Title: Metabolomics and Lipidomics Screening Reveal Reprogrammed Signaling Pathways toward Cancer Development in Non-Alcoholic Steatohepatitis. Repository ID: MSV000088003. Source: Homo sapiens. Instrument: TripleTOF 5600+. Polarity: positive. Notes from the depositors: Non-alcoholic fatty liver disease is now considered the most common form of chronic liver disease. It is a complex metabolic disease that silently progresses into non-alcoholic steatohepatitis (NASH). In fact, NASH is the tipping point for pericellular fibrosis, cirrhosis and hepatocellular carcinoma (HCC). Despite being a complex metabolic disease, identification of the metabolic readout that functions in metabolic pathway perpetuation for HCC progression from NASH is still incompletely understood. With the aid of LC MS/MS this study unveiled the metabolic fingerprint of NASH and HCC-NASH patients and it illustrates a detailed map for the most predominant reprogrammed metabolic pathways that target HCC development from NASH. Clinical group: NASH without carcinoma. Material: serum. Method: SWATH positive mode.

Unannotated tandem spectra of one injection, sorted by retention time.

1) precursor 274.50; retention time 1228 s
(57.069, 39),
(67.053, 21),
(69.070, 25),
(81.069, 39),
(95.085, 32),
(97.100, 27),
(107.082, 20),
(109.099, 27),
(121.030, 36),
(121.101, 50),
(135.117, 54),
(149.024, 999),
(149.133, 21),
(150.027, 127),
(163.145, 24),
(205.087, 58),
(219.210, 111),
(237.222, 77),
(245.229, 20),
(256.302, 34),
(269.243, 103),
(270.270, 55)

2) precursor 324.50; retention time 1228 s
(55.054, 192),
(57.070, 191),
(81.069, 244),
(95.085, 305),
(107.083, 215),
(111.115, 234),
(121.100, 226),
(129.018, 656),
(135.115, 260),
(139.001, 502),
(147.082, 234),
(185.081, 325),
(197.927, 198),
(219.210, 331),
(237.219, 542),
(263.118, 207),
(269.246, 999),
(281.245, 195),
(285.216, 233),
(301.289, 302),
(304.293, 490),
(309.241, 410),
(312.333, 237),
(315.232, 222),
(317.121, 283),
(317.244, 218),
(319.297, 487),
(320.301, 246)

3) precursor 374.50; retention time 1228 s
(129.019, 817),
(129.055, 221),
(149.024, 927),
(167.036, 210),
(175.150, 172),
(185.081, 999),
(195.125, 649),
(259.155, 415),
(315.269, 168),
(329.284, 172),
(331.269, 212),
(333.278, 523),
(336.330, 263),
(341.264, 215),
(343.266, 226),
(345.281, 186),
(347.290, 277),
(349.277, 167),
(352.312, 167),
(355.261, 250),
(356.280, 203),
(357.275, 748),
(358.279, 175),
(360.361, 247),
(361.272, 232),
(363.303, 481),
(366.292, 166),
(367.294, 182)

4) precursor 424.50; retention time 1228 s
(111.008, 96),
(129.018, 606),
(130.022, 85),
(139.003, 474),
(157.014, 532),
(158.020, 86),
(185.081, 999),
(186.084, 196),
(213.077, 258),
(217.035, 315),
(259.156, 524),
(260.160, 136),
(269.141, 117),
(273.099, 301),
(274.103, 76),
(287.153, 66),
(329.162, 378),
(330.166, 172),
(357.281, 48),
(361.225, 267),
(362.230, 94),
(365.195, 53),
(375.294, 52),
(391.312, 47),
(403.234, 279),
(404.238, 117),
(413.338, 65),
(415.241, 44)

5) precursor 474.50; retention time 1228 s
(105.070, 808),
(279.232, 228),
(315.235, 226),
(387.326, 287),
(389.341, 210),
(401.340, 309),
(403.346, 252),
(405.339, 269),
(411.328, 498),
(413.341, 327),
(415.350, 287),
(429.338, 999),
(430.342, 373),
(431.351, 470),
(432.356, 228),
(433.354, 286),
(445.332, 288),
(447.347, 957),
(448.350, 338),
(449.364, 401),
(450.366, 199),
(459.323, 211),
(461.331, 243),
(463.341, 350),
(465.357, 895),
(466.360, 326),
(467.369, 419),
(468.381, 247)

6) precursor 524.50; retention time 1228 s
(105.071, 527),
(119.051, 116),
(223.172, 187),
(249.116, 335),
(249.188, 118),
(281.054, 163),
(369.172, 290),
(465.372, 122),
(467.377, 139),
(473.366, 270),
(475.379, 132),
(489.231, 999),
(490.234, 728),
(491.237, 160),
(491.379, 163),
(501.396, 352),
(502.398, 149),
(503.317, 694),
(504.323, 254),
(505.338, 360),
(506.339, 123),
(507.368, 424),
(508.374, 198),
(509.384, 205),
(510.395, 167),
(513.360, 201),
(519.399, 114),
(521.328, 186)

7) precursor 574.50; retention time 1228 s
(279.235, 234),
(499.381, 209),
(517.387, 557),
(519.405, 299),
(521.420, 333),
(533.388, 222),
(535.398, 373),
(537.421, 248),
(539.420, 354),
(550.636, 327),
(551.369, 527),
(553.349, 232),
(553.417, 359),
(555.365, 410),
(556.447, 589),
(557.375, 999),
(557.450, 244),
(558.371, 419),
(559.390, 532),
(559.469, 381),
(560.413, 253),
(561.312, 252),
(561.413, 331),
(561.489, 284),
(565.356, 222),
(567.303, 212),
(571.344, 545),
(572.350, 254)

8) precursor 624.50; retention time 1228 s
(184.075, 191),
(355.072, 506),
(356.073, 229),
(583.445, 176),
(591.460, 225),
(600.469, 506),
(601.476, 245),
(603.419, 157),
(604.441, 161),
(605.370, 252),
(605.439, 302),
(607.429, 320),
(609.457, 358),
(610.184, 826),
(611.184, 561),
(611.338, 217),
(611.447, 198),
(612.181, 343),
(613.190, 178),
(613.367, 206),
(615.438, 395),
(617.424, 509),
(618.448, 234),
(619.403, 230),
(619.486, 563),
(620.470, 314),
(621.400, 999),
(622.397, 301)

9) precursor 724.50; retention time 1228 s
(184.073, 826),
(425.218, 109),
(652.405, 141),
(654.416, 155),
(659.210, 105),
(701.383, 100),
(701.438, 100),
(701.500, 110),
(702.539, 180),
(703.573, 310),
(706.532, 186),
(707.377, 104),
(708.515, 135),
(709.445, 384),
(710.462, 196),
(711.351, 108),
(711.482, 992),
(712.487, 530),
(713.496, 999),
(714.489, 280),
(715.493, 187),
(716.536, 206),
(717.550, 126),
(718.546, 172),
(719.477, 105),
(720.427, 98),
(720.527, 126),
(722.541, 166)

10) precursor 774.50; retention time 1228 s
(184.073, 379),
(185.076, 67),
(284.334, 21),
(737.451, 46),
(758.569, 999),
(759.572, 545),
(760.580, 399),
(761.585, 140),
(762.584, 42),
(766.577, 51),
(767.568, 30),
(768.585, 34),
(770.507, 27),
(772.570, 27)

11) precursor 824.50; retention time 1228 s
(184.074, 223),
(403.232, 54),
(425.214, 389),
(426.217, 89),
(441.189, 999),
(442.193, 974),
(443.190, 482),
(444.186, 24),
(800.554, 37),
(801.541, 31),
(803.548, 38),
(804.552, 88),
(805.566, 50),
(806.569, 230),
(807.571, 153),
(808.588, 263),
(809.591, 156),
(810.598, 314),
(811.374, 35),
(811.602, 190),
(812.537, 24),
(812.607, 85),
(814.560, 38),
(815.545, 37),
(816.581, 38),
(820.527, 161),
(821.537, 80),
(822.540, 168)

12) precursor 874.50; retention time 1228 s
(425.220, 370),
(441.189, 416),
(487.332, 662),
(796.535, 598),
(797.532, 324),
(799.538, 352),
(850.595, 496),
(851.596, 442),
(853.596, 294),
(854.558, 418),
(855.397, 363),
(855.559, 998),
(856.397, 296),
(856.559, 959),
(857.378, 322),
(857.562, 500),
(859.530, 676),
(860.501, 350),
(861.567, 432),
(862.551, 999),
(865.574, 283),
(866.531, 447),
(867.516, 433),
(870.490, 285),
(870.541, 434),
(871.426, 286),
(871.555, 421),
(872.559, 326)

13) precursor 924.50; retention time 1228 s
(425.223, 59),
(441.185, 115),
(442.191, 63),
(487.344, 93),
(489.227, 190),
(490.226, 73),
(503.311, 115),
(504.316, 49),
(505.345, 55),
(506.252, 121),
(507.364, 83),
(511.221, 53),
(513.364, 65),
(525.289, 58),
(527.185, 999),
(528.188, 387),
(529.185, 101),
(529.328, 61),
(796.528, 58),
(900.564, 61),
(904.467, 81),
(905.518, 62),
(906.247, 70),
(906.669, 55),
(910.519, 53),
(912.543, 56),
(918.529, 57),
(921.519, 52)

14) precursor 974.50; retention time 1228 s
(487.342, 351),
(489.222, 999),
(490.226, 383),
(503.323, 674),
(506.254, 373),
(507.253, 335),
(517.283, 229),
(525.289, 326),
(526.288, 216),
(527.180, 178),
(529.324, 405),
(531.262, 248),
(535.236, 187),
(543.293, 172),
(547.336, 235),
(549.317, 204),
(951.555, 280),
(954.618, 250),
(955.560, 375),
(957.626, 168),
(957.873, 187),
(958.542, 396),
(966.512, 292),
(966.666, 251),
(967.488, 221),
(969.602, 411),
(970.244, 188),
(972.698, 188)

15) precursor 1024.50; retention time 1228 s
(527.182, 999),
(528.194, 369),
(529.185, 124),
(529.327, 138),
(541.271, 231),
(543.305, 142),
(551.206, 147),
(563.254, 185),
(574.369, 135),
(1000.692, 197),
(1001.680, 164),
(1002.612, 171),
(1003.554, 109),
(1005.657, 144),
(1006.635, 109),
(1007.561, 178),
(1008.654, 205),
(1010.705, 109),
(1011.543, 192),
(1012.481, 109),
(1012.663, 137),
(1013.657, 117),
(1014.551, 274),
(1015.389, 220),
(1015.710, 123),
(1016.640, 172),
(1019.586, 138),
(1021.623, 193)

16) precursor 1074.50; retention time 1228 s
(563.255, 531),
(569.315, 365),
(579.345, 405),
(591.354, 447),
(796.526, 959),
(799.546, 476),
(1051.607, 547),
(1052.666, 425),
(1053.586, 398),
(1053.710, 376),
(1054.595, 647),
(1054.723, 399),
(1055.748, 476),
(1056.708, 478),
(1057.740, 401),
(1058.505, 704),
(1058.664, 349),
(1059.625, 349),
(1060.289, 626),
(1062.678, 980),
(1063.493, 399),
(1063.586, 699),
(1064.681, 999),
(1066.788, 350),
(1067.682, 757),
(1069.374, 403),
(1069.536, 350),
(1069.806, 400)

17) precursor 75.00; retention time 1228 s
(53.002, 91),
(55.056, 34),
(56.048, 50),
(59.049, 999),
(60.050, 79),
(60.079, 36),
(61.029, 93),
(69.043, 117),
(70.068, 20),
(72.079, 21)

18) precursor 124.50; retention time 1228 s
(51.022, 81),
(55.055, 98),
(58.067, 177),
(59.049, 872),
(59.071, 176),
(60.051, 105),
(65.038, 347),
(67.055, 100),
(69.000, 87),
(70.064, 136),
(72.082, 226),
(73.067, 207),
(77.038, 155),
(78.035, 88),
(79.055, 125),
(81.067, 85),
(93.058, 140),
(106.064, 98),
(107.074, 173),
(108.082, 146),
(109.074, 141),
(116.068, 78),
(118.086, 999),
(119.088, 188),
(120.085, 89),
(121.029, 269),
(121.097, 85),
(122.093, 160)

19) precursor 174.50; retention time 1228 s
(55.054, 116),
(57.069, 121),
(59.050, 120),
(65.039, 122),
(67.053, 97),
(91.053, 84),
(93.068, 149),
(107.050, 88),
(107.075, 155),
(117.060, 137),
(131.078, 135),
(134.071, 79),
(135.045, 179),
(135.107, 205),
(149.023, 595),
(149.112, 105),
(150.030, 182),
(152.143, 108),
(156.083, 93),
(158.154, 999),
(159.084, 135),
(159.155, 147),
(161.098, 108),
(162.113, 161),
(163.041, 169),
(163.123, 217),
(170.095, 189),
(171.095, 115)

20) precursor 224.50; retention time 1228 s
(55.053, 137),
(67.053, 152),
(77.037, 154),
(79.053, 219),
(81.068, 164),
(91.053, 196),
(93.068, 283),
(95.085, 169),
(105.069, 183),
(107.085, 161),
(119.086, 230),
(129.070, 187),
(131.084, 190),
(133.101, 171),
(145.100, 270),
(149.022, 966),
(159.066, 263),
(161.129, 157),
(163.147, 255),
(177.129, 137),
(203.142, 205),
(205.158, 999),
(206.160, 149),
(207.166, 204),
(217.108, 270),
(219.173, 238),
(220.184, 278),
(221.153, 153)

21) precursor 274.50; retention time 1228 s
(55.055, 29),
(57.071, 47),
(67.055, 35),
(69.071, 48),
(81.070, 47),
(83.086, 34),
(93.070, 25),
(95.086, 41),
(97.102, 35),
(107.087, 25),
(109.102, 25),
(121.029, 39),
(121.102, 57),
(123.117, 29),
(135.117, 55),
(149.024, 999),
(149.133, 38),
(150.027, 104),
(163.150, 24),
(205.087, 75),
(219.213, 147),
(220.215, 25),
(237.223, 135),
(238.226, 24),
(251.203, 24),
(256.302, 45),
(269.249, 126),
(270.276, 69)

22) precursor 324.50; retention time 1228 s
(57.069, 170),
(69.070, 172),
(81.069, 229),
(83.085, 183),
(95.085, 207),
(111.007, 184),
(121.101, 161),
(129.017, 554),
(133.100, 231),
(135.117, 259),
(137.129, 172),
(139.002, 493),
(147.079, 273),
(157.011, 199),
(185.080, 421),
(199.171, 178),
(219.211, 434),
(237.221, 526),
(269.250, 999),
(270.249, 239),
(301.144, 172),
(301.291, 322),
(304.298, 393),
(309.233, 344),
(314.348, 166),
(317.250, 290),
(319.299, 638),
(320.296, 222)

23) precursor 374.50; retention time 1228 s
(129.017, 705),
(129.055, 245),
(133.086, 280),
(149.023, 859),
(185.080, 999),
(195.119, 575),
(259.152, 329),
(291.224, 190),
(315.265, 193),
(331.262, 279),
(333.277, 398),
(341.261, 294),
(345.281, 182),
(347.275, 420),
(349.296, 188),
(355.059, 190),
(355.264, 260),
(357.079, 180),
(357.275, 752),
(358.286, 191),
(359.254, 175),
(359.288, 197),
(360.363, 332),
(361.266, 237),
(363.304, 314),
(364.307, 177),
(369.169, 199),
(371.268, 302)

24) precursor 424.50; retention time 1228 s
(111.007, 100),
(129.017, 625),
(130.021, 76),
(139.002, 455),
(157.013, 520),
(158.017, 92),
(185.080, 999),
(186.083, 388),
(213.076, 237),
(217.034, 312),
(259.154, 480),
(260.158, 163),
(269.139, 127),
(273.097, 288),
(274.100, 67),
(287.148, 61),
(329.159, 324),
(330.164, 155),
(361.222, 256),
(362.228, 95),
(365.193, 51),
(375.291, 57),
(391.316, 54),
(401.322, 52),
(403.233, 215),
(404.240, 72),
(413.342, 73),
(415.239, 82)

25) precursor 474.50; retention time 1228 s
(105.071, 646),
(279.233, 259),
(291.233, 214),
(305.251, 179),
(387.327, 222),
(389.345, 250),
(401.342, 324),
(403.352, 219),
(405.335, 253),
(411.329, 438),
(413.341, 250),
(415.346, 290),
(429.339, 989),
(430.344, 382),
(431.355, 454),
(433.359, 288),
(445.329, 280),
(447.350, 999),
(448.354, 362),
(449.365, 391),
(450.369, 190),
(451.349, 222),
(461.327, 211),
(463.344, 317),
(465.361, 834),
(466.367, 309),
(467.374, 449),
(468.381, 184)

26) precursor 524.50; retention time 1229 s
(105.070, 440),
(119.051, 130),
(223.171, 169),
(249.115, 413),
(281.054, 142),
(369.171, 283),
(473.366, 250),
(475.382, 131),
(483.381, 117),
(489.230, 999),
(490.233, 634),
(491.235, 151),
(491.376, 132),
(501.397, 478),
(502.397, 202),
(503.318, 913),
(504.320, 377),
(505.332, 477),
(506.342, 138),
(507.366, 473),
(508.380, 245),
(509.384, 256),
(510.398, 200),
(512.417, 126),
(513.357, 226),
(517.386, 130),
(519.402, 150),
(521.326, 209)

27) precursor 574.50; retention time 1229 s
(133.086, 166),
(279.235, 169),
(517.391, 391),
(519.410, 175),
(521.425, 180),
(535.395, 220),
(539.416, 250),
(550.388, 161),
(550.631, 212),
(551.381, 411),
(553.414, 280),
(555.360, 276),
(556.443, 586),
(557.376, 999),
(557.448, 202),
(558.379, 566),
(559.390, 460),
(559.469, 459),
(560.414, 201),
(561.352, 675),
(561.487, 268),
(562.324, 178),
(563.329, 311),
(567.300, 246),
(569.323, 230),
(570.450, 170),
(571.340, 476),
(572.347, 220)

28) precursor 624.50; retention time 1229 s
(184.071, 236),
(221.083, 163),
(355.069, 527),
(356.069, 260),
(357.068, 176),
(591.456, 222),
(600.462, 519),
(601.451, 565),
(603.416, 241),
(605.412, 630),
(606.415, 270),
(607.407, 463),
(609.459, 277),
(610.184, 682),
(610.464, 165),
(611.180, 461),
(611.328, 269),
(612.181, 427),
(613.182, 279),
(613.338, 159),
(615.442, 442),
(617.406, 201),
(617.455, 283),
(619.402, 222),
(619.487, 621),
(620.489, 250),
(621.398, 999),
(622.394, 402)

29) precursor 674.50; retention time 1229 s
(184.073, 999),
(185.076, 109),
(341.018, 58),
(355.070, 43),
(429.088, 93),
(584.469, 61),
(650.447, 103),
(651.439, 64),
(652.398, 42),
(653.429, 94),
(654.427, 79),
(655.356, 61),
(656.389, 47),
(657.211, 42),
(657.369, 44),
(658.501, 67),
(659.409, 65),
(661.395, 104),
(662.411, 59),
(663.414, 85),
(663.471, 52),
(664.427, 81),
(665.423, 254),
(666.441, 111),
(667.445, 54),
(668.411, 48),
(669.412, 43),
(672.480, 59)

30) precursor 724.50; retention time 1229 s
(184.073, 992),
(425.214, 166),
(441.186, 182),
(628.499, 190),
(629.497, 114),
(652.413, 158),
(654.427, 140),
(701.364, 205),
(702.535, 169),
(705.538, 137),
(706.356, 133),
(706.506, 198),
(707.500, 170),
(708.484, 190),
(709.444, 279),
(710.462, 145),
(711.474, 999),
(712.491, 502),
(713.502, 767),
(714.424, 150),
(714.500, 260),
(715.442, 121),
(715.493, 211),
(716.527, 268),
(717.562, 167),
(718.544, 171),
(720.549, 126),
(722.538, 277)
